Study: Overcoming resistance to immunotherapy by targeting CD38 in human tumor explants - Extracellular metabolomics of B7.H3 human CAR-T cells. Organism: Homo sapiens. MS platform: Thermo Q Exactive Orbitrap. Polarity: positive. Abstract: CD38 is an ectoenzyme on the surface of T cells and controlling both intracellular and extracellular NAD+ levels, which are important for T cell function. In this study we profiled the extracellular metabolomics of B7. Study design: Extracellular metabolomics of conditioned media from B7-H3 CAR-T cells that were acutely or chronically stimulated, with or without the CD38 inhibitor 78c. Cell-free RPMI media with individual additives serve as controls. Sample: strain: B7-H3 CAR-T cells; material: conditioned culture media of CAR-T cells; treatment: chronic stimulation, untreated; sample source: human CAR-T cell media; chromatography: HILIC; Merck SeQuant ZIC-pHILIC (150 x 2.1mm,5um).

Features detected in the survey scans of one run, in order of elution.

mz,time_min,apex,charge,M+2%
197.104,9.54,7.3e5,-,-
285.069,9.54,5.8e5,-,-
189.087,9.54,5.4e5,-,-
123.055,9.54,4.7e5,-,-
143.082,9.54,4.5e5,-,-
264.119,9.54,4.3e5,-,-
232.101,9.54,4.2e5,-,-
868.369,9.56,8.6e5,2,-
876.881,9.56,7.0e5,2,-
199.071,9.56,6.6e5,-,-
145.050,9.56,5.1e5,-,-
288.119,9.56,4.9e5,-,-
261.000,9.56,4.6e5,-,-
323.084,9.56,4.4e5,-,-
295.096,9.56,3.7e5,-,-
179.082,9.56,3.7e5,-,-
204.134,9.56,3.4e5,-,-
191.066,9.58,2.0e6,-,-
210.087,9.58,1.7e6,-,-
950.932,9.58,5.3e5,-,-
307.104,9.58,4.4e5,-,-
173.056,9.58,3.9e5,-,-
951.153,9.58,3.8e5,-,-
156.083,9.58,3.8e5,-,-
161.129,9.59,2.7e6,1,-
249.096,9.59,1.4e6,-,-
87.044,9.59,9.9e5,-,-
245.077,9.59,6.1e5,-,-
330.123,9.59,4.8e5,-,-
119.090,9.59,4.7e5,-,-
904.699,9.59,3.6e5,-,-
267.098,9.61,2.6e6,-,-
120.045,9.61,1.3e6,-,-
365.198,9.61,1.1e6,2,-
181.109,9.61,5.8e5,-,-
342.103,9.61,3.7e5,-,-
137.071,9.61,3.6e5,-,-
229.082,9.63,7.4e5,-,-
204.111,9.63,4.6e5,-,-
213.087,9.63,4.0e5,-,-
301.150,9.63,3.9e5,-,-
274.103,9.65,1.2e6,-,-
148.097,9.65,9.1e5,-,-
228.111,9.65,6.1e5,-,-
299.135,9.65,6.0e5,-,-
326.108,9.65,4.3e5,-,-
209.104,9.65,3.6e5,-,-
302.098,9.67,1.4e6,-,-
206.114,9.67,5.9e5,-,-
197.092,9.67,5.8e5,-,-
97.029,9.67,5.2e5,-,-
855.686,9.67,5.0e5,-,-
213.048,9.67,4.4e5,-,-
188.056,9.67,4.4e5,-,-
227.103,9.67,4.4e5,-,-
186.087,9.67,4.3e5,-,-
317.145,9.67,4.2e5,-,-
339.103,9.67,4.0e5,-,-
115.039,9.67,3.9e5,-,-
203.104,9.67,3.8e5,-,-
219.098,9.69,7.9e5,-,-
127.039,9.69,6.9e5,-,-
178.071,9.69,6.7e5,-,-
194.118,9.69,6.4e5,-,-
156.084,9.69,6.3e5,-,-
146.980,9.69,4.7e5,-,-
115.075,9.69,3.9e5,-,-
248.124,9.69,3.8e5,-,-
320.145,9.69,3.7e5,-,-
289.080,9.69,3.4e5,-,-
126.055,9.71,2.0e6,-,-
324.068,9.71,1.1e6,-,-
268.093,9.71,1.0e6,-,-
391.174,9.71,7.6e5,-,-
311.095,9.71,7.5e5,-,-
150.014,9.71,7.0e5,-,-
139.050,9.71,6.3e5,-,-
247.165,9.71,4.9e5,-,-
445.193,9.71,3.5e5,-,-
157.074,9.73,9.8e5,-,-
212.104,9.73,5.7e5,-,-
184.027,9.73,5.3e5,-,-
156.070,9.73,5.2e5,-,-
205.118,9.73,5.2e5,-,-
117.066,9.73,4.0e5,-,-
115.095,9.73,3.8e5,-,-
305.146,9.75,3.5e6,1,-
175.119,9.75,1.6e6,-,-
156.085,9.75,5.0e5,-,-
171.113,9.77,3.6e6,-,-
110.057,9.77,2.7e6,-,-
124.087,9.77,1.9e6,-,-
235.129,9.77,1.8e6,-,-
384.115,9.77,1.4e6,-,-
150.076,9.77,1.3e6,-,-
315.154,9.77,1.1e6,-,-
133.105,9.77,1.1e6,-,-
217.082,9.77,6.9e5,-,-
106.053,9.77,6.7e5,-,-
252.108,9.77,5.9e5,-,-
107.047,9.77,4.3e5,-,-
343.190,9.77,4.0e5,-,-
228.098,9.77,3.7e5,-,-
216.063,9.79,1.8e6,-,-
224.067,9.79,9.2e5,-,-
257.077,9.79,6.9e5,-,-
142.098,9.79,6.3e5,-,-
156.066,9.79,5.8e5,-,-
243.074,9.79,5.7e5,-,-
238.045,9.79,5.2e5,-,-
79.043,9.79,4.4e5,-,-
152.082,9.79,3.9e5,-,-
198.124,9.81,3.3e5,-,-
148.012,9.82,1.2e6,-,-
353.119,9.82,7.5e5,-,-
392.288,9.82,4.0e5,-,-
171.149,9.82,4.0e5,-,-
192.024,9.84,2.4e6,-,-
154.098,9.84,2.3e6,-,-
364.123,9.84,6.0e5,-,-
184.065,9.84,5.4e5,-,-
300.130,9.84,4.8e5,-,-
172.080,9.84,4.5e5,-,-
136.064,9.86,3.5e6,-,-
262.051,9.86,2.9e6,-,-
85.028,9.86,7.4e5,-,-
89.055,9.86,6.2e5,-,-
339.065,9.86,4.7e5,-,-
904.322,9.86,4.7e5,-,-
904.448,9.86,3.8e5,-,-
200.056,9.86,3.7e5,-,-
279.159,9.86,3.6e5,-,-
125.000,9.86,3.6e5,-,-
80.050,9.86,3.5e5,-,-
164.092,9.88,1.6e6,-,-
131.034,9.88,1.5e6,-,-
317.083,9.88,1.0e6,-,-
170.042,9.88,8.9e5,-,-
131.047,9.88,8.8e5,-,-
206.055,9.88,7.8e5,-,-
153.071,9.88,6.5e5,-,-
133.097,9.88,6.1e5,-,-
107.065,9.88,5.4e5,-,-
158.093,9.88,5.0e5,-,-
321.018,9.88,3.4e5,-,-
409.193,9.90,1.8e6,1,-
214.059,9.90,1.7e6,-,-
115.087,9.90,1.6e6,-,-
130.045,9.90,1.2e6,-,-
114.055,9.90,1.2e6,-,-
130.046,9.90,9.3e5,-,-
70.065,9.90,8.3e5,-,-
130.098,9.90,7.0e5,-,-
226.038,9.90,6.9e5,-,-
141.066,9.90,6.9e5,-,-
160.074,9.90,6.7e5,-,-
215.114,9.90,6.1e5,-,-
172.061,9.90,4.1e5,-,-
148.069,9.92,1.8e6,-,-
269.026,9.92,1.4e6,-,-
177.100,9.92,9.8e5,-,-
148.110,9.92,9.6e5,-,-
200.103,9.92,8.8e5,-,-
263.124,9.92,6.6e5,-,-
361.059,9.92,3.9e5,-,-
148.081,9.94,1.1e6,-,-
299.037,9.94,1.0e6,-,-
212.005,9.94,8.5e5,-,-
249.145,9.96,1.7e6,-,-
194.085,9.96,8.9e5,-,-
98.060,9.96,3.6e5,-,-
259.140,9.98,2.2e6,1,-
319.161,9.98,1.8e6,-,-
332.193,9.98,8.5e5,-,-
154.050,9.98,6.2e5,-,-
212.104,9.98,3.8e5,-,-
241.130,10.00,2.3e6,1,-
256.093,10.00,1.0e6,-,-
285.119,10.02,1.7e6,1,-
271.140,10.02,7.5e5,-,-
218.114,10.02,6.3e5,-,-
245.077,10.02,5.3e5,-,-
218.102,10.02,5.2e5,-,-
187.144,10.02,3.6e5,-,-
238.092,10.04,2.3e6,1,-
230.114,10.04,2.1e6,-,-
178.009,10.04,1.6e6,-,-
202.071,10.04,1.2e6,-,-
273.003,10.04,1.1e6,-,-
356.155,10.04,8.0e5,-,-
263.087,10.04,4.7e5,-,-
219.134,10.04,3.5e5,-,-
139.055,10.06,3.2e6,-,-
74.024,10.06,2.1e6,-,-
177.062,10.06,2.0e6,-,-
275.087,10.06,1.0e6,-,-
157.061,10.06,8.6e5,-,-
292.142,10.06,8.3e5,-,-
149.023,10.06,8.0e5,-,-
329.061,10.06,6.6e5,-,-
